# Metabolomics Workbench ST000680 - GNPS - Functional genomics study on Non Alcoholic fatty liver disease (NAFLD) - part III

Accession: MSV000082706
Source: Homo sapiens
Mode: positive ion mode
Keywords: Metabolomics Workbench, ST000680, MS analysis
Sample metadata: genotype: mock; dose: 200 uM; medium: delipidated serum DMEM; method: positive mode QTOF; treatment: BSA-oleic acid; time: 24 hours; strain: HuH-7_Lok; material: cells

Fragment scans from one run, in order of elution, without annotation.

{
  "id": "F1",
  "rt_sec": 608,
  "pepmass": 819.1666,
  "productMz": [311.259,339.292,495.449,519.439,521.452,523.466,545.455,546.457,547.467,548.477,549.489,550.489,551.508,573.489,575.502,576.504,577.531,578.532],
  "relInt": [5,5,5,22,16,8,20,7,58,17,100,15,4,12,29,6,8,6]
}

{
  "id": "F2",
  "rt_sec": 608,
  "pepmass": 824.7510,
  "productMz": [522.453,523.463,524.464,525.471,526.481,548.476,549.475,550.483,551.487,552.496,553.495,577.508,578.510,579.516,580.530,581.526,807.723,824.749],
  "relInt": [3,7,7,6,2,3,7,17,23,23,15,4,6,5,3,2,1,100]
}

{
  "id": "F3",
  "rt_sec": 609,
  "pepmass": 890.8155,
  "productMz": [88.113,575.500,577.518,579.532,591.495,603.532,605.550,617.515,873.751,890.808],
  "relInt": [31,1,27,1,1,3,6,1,3,100]
}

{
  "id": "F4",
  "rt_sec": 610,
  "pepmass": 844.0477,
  "productMz": [184.075,233.189,313.266,339.289,521.463,545.456,547.472,549.480,549.512,571.478,573.482,575.498,577.512,599.508,601.539,603.526,809.693,827.691],
  "relInt": [3,5,6,4,11,32,36,15,4,10,54,100,21,5,8,5,5,3]
}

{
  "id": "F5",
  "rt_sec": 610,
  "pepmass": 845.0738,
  "productMz": [233.190,311.257,313.272,339.287,521.454,545.453,547.472,549.487,571.473,573.485,574.500,575.502,576.514,577.517,599.499,601.521,603.532,827.707],
  "relInt": [3,3,3,4,18,29,28,18,12,51,3,100,5,14,4,10,7,11]
}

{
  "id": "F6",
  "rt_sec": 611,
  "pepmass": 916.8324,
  "productMz": [88.113,577.516,603.533,604.540,605.547,616.505,617.510,629.550,881.755,899.762,916.825],
  "relInt": [38,2,24,1,4,1,3,1,1,6,100]
}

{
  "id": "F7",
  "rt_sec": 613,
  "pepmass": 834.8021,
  "productMz": [237.220,265.252,313.273,339.288,521.455,535.469,537.486,547.471,549.485,561.485,563.500,575.500,577.516,589.517,591.532,603.532,817.725,832.083],
  "relInt": [3,3,3,3,5,87,20,25,70,59,100,61,21,32,10,16,11,4]
}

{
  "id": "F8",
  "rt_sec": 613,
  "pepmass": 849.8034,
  "productMz": [547.474,548.473,549.479,550.484,551.493,552.497,574.489,575.495,576.503,577.510,578.514,579.523,580.527,603.529,604.535,605.541,606.541,832.738],
  "relInt": [9,36,69,76,47,37,17,49,76,89,100,60,50,9,20,26,26,22]
}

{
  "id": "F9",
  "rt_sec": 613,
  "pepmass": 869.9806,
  "productMz": [233.192,289.249,313.272,339.295,523.482,547.470,549.482,549.513,571.471,573.486,575.495,580.533,597.488,599.505,601.518,603.531,627.527,853.726],
  "relInt": [11,8,9,8,10,100,8,9,20,25,17,8,14,38,88,26,7,24]
}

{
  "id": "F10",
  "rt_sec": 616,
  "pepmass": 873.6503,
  "productMz": [339.289,549.485,550.487,573.484,574.487,575.499,576.502,577.516,578.519,599.501,600.504,601.517,602.519,603.531,604.534,628.536,838.733,856.742],
  "relInt": [16,54,67,65,79,48,62,27,43,18,35,37,58,77,100,17,14,51]
}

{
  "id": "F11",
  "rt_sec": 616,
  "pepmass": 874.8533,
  "productMz": [549.485,550.489,551.492,573.485,574.488,575.492,576.504,577.509,578.520,579.523,600.505,601.511,602.520,603.527,604.535,605.537,839.735,857.747],
  "relInt": [23,54,49,28,72,81,41,50,23,24,16,30,31,65,90,100,10,42]
}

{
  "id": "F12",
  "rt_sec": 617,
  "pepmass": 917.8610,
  "productMz": [88.113,89.116,575.480,578.524,603.528,604.531,604.551,617.513,618.513,744.608,744.661,882.756,882.799,900.781,900.831],
  "relInt": [100,11,5,6,12,10,8,14,22,9,7,10,9,41,8]
}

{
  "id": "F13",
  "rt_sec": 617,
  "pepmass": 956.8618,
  "productMz": [60.083,88.113,102.093,102.128,563.511,575.509,576.504,591.524,603.509,627.520,673.512,822.735,953.675,956.854],
  "relInt": [1,6,1,33,1,1,1,1,1,1,1,1,1,100]
}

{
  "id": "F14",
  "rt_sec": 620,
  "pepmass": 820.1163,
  "productMz": [285.237,521.447,521.479,547.470,547.496,549.496,551.499,575.499,577.517],
  "relInt": [4,28,45,75,35,100,41,30,72]
}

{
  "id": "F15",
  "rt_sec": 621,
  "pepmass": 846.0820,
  "productMz": [339.292,523.457,545.440,546.449,547.468,549.475,549.504,551.498,573.486,574.484,575.497,576.511,577.514,601.503,603.532,827.687,828.698,829.738],
  "relInt": [8,8,12,10,61,41,9,11,34,13,100,9,87,15,16,4,5,12]
}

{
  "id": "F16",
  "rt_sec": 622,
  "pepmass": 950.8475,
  "productMz": [313.252,339.287,573.485,575.502,577.516,599.503,601.518,603.533,605.542,625.517,627.532,629.546,651.533,653.548,677.546,679.562,915.775,933.788],
  "relInt": [7,11,5,17,13,5,22,53,4,9,23,12,100,24,7,16,6,73]
}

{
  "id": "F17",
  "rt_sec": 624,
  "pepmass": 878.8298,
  "productMz": [340.289,551.494,552.499,575.499,576.504,577.508,578.511,579.516,580.527,581.527,602.521,603.524,604.530,605.534,606.542,607.545,861.769,875.991],
  "relInt": [3,4,4,5,30,70,100,72,28,18,4,15,33,54,55,38,17,3]
}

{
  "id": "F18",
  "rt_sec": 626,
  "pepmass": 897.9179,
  "productMz": [549.479,551.501,573.491,574.469,574.494,575.500,577.514,599.501,599.521,601.515,602.513,603.534,614.606,627.528,629.545,880.726,881.757,881.793],
  "relInt": [13,19,13,11,17,100,57,9,16,59,11,59,9,26,24,8,15,13]
}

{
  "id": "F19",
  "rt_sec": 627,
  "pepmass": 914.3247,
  "productMz": [339.290,589.513,590.517,591.527,603.534,604.536,605.539,609.863,610.870,611.875,613.517,614.521,615.525,628.530,632.634,896.778,897.789,914.321],
  "relInt": [14,26,58,17,47,100,30,14,20,15,27,60,26,17,25,26,16,77]
}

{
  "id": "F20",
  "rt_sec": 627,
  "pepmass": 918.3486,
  "productMz": [612.884,613.890,614.892,918.348],
  "relInt": [6,74,6,100]
}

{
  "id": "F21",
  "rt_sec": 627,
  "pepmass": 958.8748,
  "productMz": [88.113,102.128,941.885,958.874],
  "relInt": [13,10,1,100]
}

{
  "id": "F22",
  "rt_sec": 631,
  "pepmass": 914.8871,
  "productMz": [339.288,563.495,575.504,577.518,589.516,591.531,601.516,603.533,615.532,617.547,627.532,629.548,641.546,643.560,655.564,879.769,896.875,897.786],
  "relInt": [4,6,3,12,22,15,12,51,100,16,7,19,10,7,2,6,7,25]
}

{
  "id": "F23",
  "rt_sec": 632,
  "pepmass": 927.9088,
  "productMz": [205.195,271.242,272.245,289.252,290.256,339.289,340.293,576.507,602.523,603.532,604.535,627.532,628.535,630.553,656.568,892.781,910.790,924.851],
  "relInt": [5,10,5,15,8,20,13,4,6,76,100,46,68,7,5,12,47,5]
}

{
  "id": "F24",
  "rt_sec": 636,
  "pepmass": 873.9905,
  "productMz": [339.285,573.484,574.486,575.500,576.500,576.522,577.532,591.535,591.569,601.504,601.531,602.534,603.518,603.539,604.517,604.540,605.509,786.608],
  "relInt": [16,29,64,100,24,21,31,56,14,19,28,24,32,90,42,39,23,26]
}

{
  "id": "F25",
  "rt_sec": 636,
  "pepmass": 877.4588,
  "productMz": [265.252,550.490,551.501,552.505,575.502,576.505,577.517,578.520,579.531,580.534,603.533,604.536,605.548,606.552,860.777,874.996],
  "relInt": [3,2,3,4,9,13,97,100,2,4,48,64,10,16,9,3]
}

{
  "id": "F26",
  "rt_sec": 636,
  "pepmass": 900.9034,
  "productMz": [265.252,271.241,289.252,313.274,339.288,549.486,551.503,575.505,577.518,579.530,599.501,601.517,603.533,627.533,629.546,631.561,865.760,883.773],
  "relInt": [2,4,7,6,9,3,4,10,100,4,4,87,60,28,12,4,4,21]
}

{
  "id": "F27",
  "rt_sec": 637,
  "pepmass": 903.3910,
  "productMz": [265.252,339.289,575.502,576.506,577.518,578.522,601.518,603.531,604.536,605.545,606.547,629.549,630.553,631.565,632.568,885.789,886.792],
  "relInt": [6,4,3,2,12,8,3,100,54,5,3,8,6,3,2,6,12]
}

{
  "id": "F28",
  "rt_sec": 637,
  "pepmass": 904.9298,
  "productMz": [265.252,266.256,340.292,576.507,577.514,578.521,579.525,603.532,604.535,605.538,606.552,607.551,630.552,631.557,632.567,633.572,887.795,901.933],
  "relInt": [5,4,4,4,8,15,14,55,100,100,6,7,11,14,4,5,28,4]
}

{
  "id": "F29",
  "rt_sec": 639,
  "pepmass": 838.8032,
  "productMz": [537.487,551.502,565.518,579.534,593.546],
  "relInt": [25,55,100,19,5]
}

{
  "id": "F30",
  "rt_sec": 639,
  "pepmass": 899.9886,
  "productMz": [271.243,289.253,339.292,575.503,576.506,577.517,599.500,600.505,601.518,602.518,603.533,604.536,617.543,627.533,628.534,629.545,882.763,883.781],
  "relInt": [9,11,14,30,65,100,19,36,84,24,60,23,20,28,21,22,35,12]
}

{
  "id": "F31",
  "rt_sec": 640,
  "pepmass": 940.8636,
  "productMz": [339.288,577.517,589.518,591.533,603.532,613.518,615.534,617.549,627.532,631.565,639.534,641.549,643.565,655.565,667.564,905.795,922.891,923.805],
  "relInt": [12,27,9,19,50,10,12,100,23,31,8,99,8,11,18,11,10,66]
}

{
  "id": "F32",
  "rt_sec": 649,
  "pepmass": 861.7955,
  "productMz": [184.069,537.523,551.490,562.484,563.492,576.511,577.515,578.493,578.519,579.531,587.572,590.515,603.518,605.559,607.575,616.527,760.582,844.735],
  "relInt": [4,8,5,14,7,16,86,4,6,100,4,6,3,57,13,3,18,11]
}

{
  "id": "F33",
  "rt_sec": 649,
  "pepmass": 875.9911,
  "productMz": [265.253,549.492,551.505,552.510,575.498,576.506,577.517,578.520,591.523,601.513,602.521,603.536,604.539,605.551,858.742,858.771,874.009],
  "relInt": [2,3,2,4,56,100,39,18,2,5,13,40,60,5,5,4,2]
}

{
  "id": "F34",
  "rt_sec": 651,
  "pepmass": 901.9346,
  "productMz": [265.252,289.252,339.292,340.291,575.507,576.504,577.519,578.522,601.517,602.519,603.533,604.538,619.564,627.533,628.539,629.542,630.549,884.778],
  "relInt": [3,3,6,3,7,10,24,44,43,93,100,65,7,6,13,5,10,22]
}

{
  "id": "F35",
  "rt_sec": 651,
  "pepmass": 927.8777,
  "productMz": [271.241,289.252,339.288,340.294,576.504,578.518,601.523,602.520,603.532,604.537,605.554,627.536,628.531,629.543,630.550,656.581,892.782,910.790],
  "relInt": [4,6,8,5,2,4,3,5,58,100,4,24,58,7,6,3,4,27]
}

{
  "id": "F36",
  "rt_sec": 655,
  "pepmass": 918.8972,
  "productMz": [265.251,563.502,565.517,577.518,589.518,591.533,593.548,603.532,605.548,617.549,619.563,631.564,633.580,645.580,647.594,659.596,901.818,915.907],
  "relInt": [2,8,3,12,8,39,9,48,46,49,100,33,15,24,11,5,10,3]
}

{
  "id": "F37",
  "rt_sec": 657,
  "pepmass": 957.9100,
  "productMz": [603.533,604.536,605.548,606.552,629.548,630.553,632.568,633.579,634.583,655.564,656.567,657.579,658.583,660.597,684.599,688.631,922.828,940.839],
  "relInt": [17,27,35,57,17,33,26,49,89,32,65,52,100,18,25,29,18,77]
}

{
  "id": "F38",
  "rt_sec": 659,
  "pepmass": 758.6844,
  "productMz": [184.073,287.274,301.289,313.285,369.353,381.353,383.367,741.651,756.159,758.677],
  "relInt": [100,4,16,5,14,9,90,18,3,64]
}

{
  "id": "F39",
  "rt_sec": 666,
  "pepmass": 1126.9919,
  "productMz": [545.452,547.468,549.498,573.474,573.500,575.501,577.520,601.513,603.508,603.539,809.696,827.711,853.729,855.743,1041.913,1066.847,1109.935,1126.984],
  "relInt": [3,3,2,4,2,8,11,2,2,9,3,15,11,4,2,4,4,100]
}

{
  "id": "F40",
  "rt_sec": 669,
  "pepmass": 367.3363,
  "productMz": [88.113,89.117,322.313,367.334],
  "relInt": [100,34,2,26]
}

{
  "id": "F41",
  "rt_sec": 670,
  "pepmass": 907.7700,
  "productMz": [552.511,577.512,578.522,579.533,580.532,603.531,605.546,606.552,607.562,608.566,625.509,633.572,634.582,636.602,662.616,907.779],
  "relInt": [1,2,3,1,2,1,9,18,5,10,2,2,6,1,1,100]
}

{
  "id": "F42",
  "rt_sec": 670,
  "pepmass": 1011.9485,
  "productMz": [602.521,627.532,628.536,656.570,659.597,660.598,686.608,687.627,688.629,710.615,711.627,712.631,713.638,714.646,738.644,740.656,976.875,994.886],
  "relInt": [9,17,26,12,10,22,9,52,100,9,22,52,8,19,9,10,11,70]
}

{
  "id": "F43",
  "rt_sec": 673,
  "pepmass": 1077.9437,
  "productMz": [59.063,550.493,551.501,992.814,992.870,995.885,1000.776,1017.781,1017.841,1017.863,1017.890,1019.906,1030.835,1041.879,1060.893,1074.388,1074.536,1077.951],
  "relInt": [1,2,1,1,34,1,2,1,5,1,2,3,2,4,1,1,1,100]
}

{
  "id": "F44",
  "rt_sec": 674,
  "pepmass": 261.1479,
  "productMz": [98.971,98.977,99.980,140.002,159.030,201.020,201.066,261.147],
  "relInt": [47,18,71,28,30,67,100,85]
}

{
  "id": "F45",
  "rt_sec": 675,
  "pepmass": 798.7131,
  "productMz": [161.125,184.074,279.163,287.278,367.326,367.349,369.352,391.286,524.481,781.656,798.716],
  "relInt": [4,9,2,2,12,2,100,20,2,5,75]
}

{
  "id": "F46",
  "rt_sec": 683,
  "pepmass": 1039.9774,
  "productMz": [627.531,628.536,629.548,630.549,655.564,656.567,687.626,688.629,713.641,714.643,715.655,716.660,739.657,740.661,742.674,768.689,1004.901,1022.915],
  "relInt": [19,30,8,14,28,46,39,80,9,23,19,40,31,78,16,10,20,100]
}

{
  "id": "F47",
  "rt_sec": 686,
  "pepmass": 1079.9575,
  "productMz": [59.063,994.884,997.888,1019.878,1019.911,1021.890,1043.890,1079.969],
  "relInt": [2,13,1,1,1,1,2,100]
}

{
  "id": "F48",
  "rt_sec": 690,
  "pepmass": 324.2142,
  "productMz": [86.101,87.045,88.110,139.016,149.023,170.155,181.060,205.084,220.103,223.105,264.015,264.976,279.159,282.179,307.234,324.218],
  "relInt": [2,2,5,1,43,3,5,27,5,5,4,3,29,9,6,100]
}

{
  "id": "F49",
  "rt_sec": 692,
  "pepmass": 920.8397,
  "productMz": [367.333,369.351,595.545,621.559,623.573,647.574,649.591,675.603,920.841],
  "relInt": [4,4,2,90,27,14,37,3,100]
}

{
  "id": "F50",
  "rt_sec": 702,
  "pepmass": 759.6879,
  "productMz": [125.001,184.071,185.077,273.256,365.326,367.334,369.352,391.357,471.401,483.413,605.526,633.574,647.572,757.273],
  "relInt": [5,100,14,4,4,40,26,9,4,5,5,12,5,4]
}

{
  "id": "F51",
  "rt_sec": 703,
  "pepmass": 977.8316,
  "productMz": [563.500,564.502,577.516,578.520,591.528,592.535,676.629,677.642,678.640,689.641,690.644,691.650,692.661,703.658,704.659,705.672,706.678,718.679],
  "relInt": [44,65,34,48,11,18,16,41,100,14,36,21,51,34,94,17,46,23]
}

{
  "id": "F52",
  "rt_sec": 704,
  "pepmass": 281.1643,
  "productMz": [121.029,122.032,123.035,149.023,150.026,151.028,205.087,206.089,207.091,281.165],
  "relInt": [4,3,4,56,82,100,3,7,19,25]
}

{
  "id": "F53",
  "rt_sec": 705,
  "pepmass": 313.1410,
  "productMz": [59.063,60.083,91.056,105.030,119.084,149.022,205.083,222.120,263.240,269.038,271.173,281.244,295.200,296.191,296.215,313.141],
  "relInt": [5,2,78,4,3,100,29,2,3,8,2,4,5,11,4,39]
}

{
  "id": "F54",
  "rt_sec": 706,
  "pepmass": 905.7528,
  "productMz": [577.511,578.522,579.522,601.510,603.534,604.531,605.541,606.549,623.491,631.559,632.571,634.579,845.669,888.831,902.914,905.760],
  "relInt": [2,4,1,1,8,20,26,31,1,2,4,1,1,1,1,100]
}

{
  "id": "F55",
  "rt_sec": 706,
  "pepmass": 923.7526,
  "productMz": [367.336,369.345,370.352,460.429,538.500,578.522,622.562,622.593,623.576,624.579,649.588,649.638,650.589,651.610,652.609,906.813,906.857,923.746],
  "relInt": [3,4,3,3,2,3,3,2,40,100,18,4,65,4,6,3,3,74]
}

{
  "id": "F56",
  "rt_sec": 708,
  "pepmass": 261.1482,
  "productMz": [98.977,139.999,142.034,149.910,159.035,160.004,160.033,200.064],
  "relInt": [100,83,6,19,62,20,26,22]
}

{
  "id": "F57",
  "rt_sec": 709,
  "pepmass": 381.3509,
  "productMz": [60.084,102.129,103.132,109.102,147.118,149.024,175.146,177.161,189.163,205.091,205.198,217.197,229.194,243.211,271.242,299.274,311.278,381.352],
  "relInt": [4,100,44,3,4,3,3,4,4,3,3,3,3,3,4,11,7,71]
}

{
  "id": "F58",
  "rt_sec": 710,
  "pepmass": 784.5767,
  "productMz": [184.073,601.502,725.480,784.581],
  "relInt": [12,2,1,100]
}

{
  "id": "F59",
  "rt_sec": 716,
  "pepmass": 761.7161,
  "productMz": [184.073,185.075,301.286,367.335,369.350,375.361,473.434,761.712],
  "relInt": [31,4,1,6,13,1,4,100]
}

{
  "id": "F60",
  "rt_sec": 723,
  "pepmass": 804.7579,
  "productMz": [149.134,367.329,369.349,413.267,414.266,419.384,745.454,787.719,804.758],
  "relInt": [2,4,100,15,21,5,2,9,72]
}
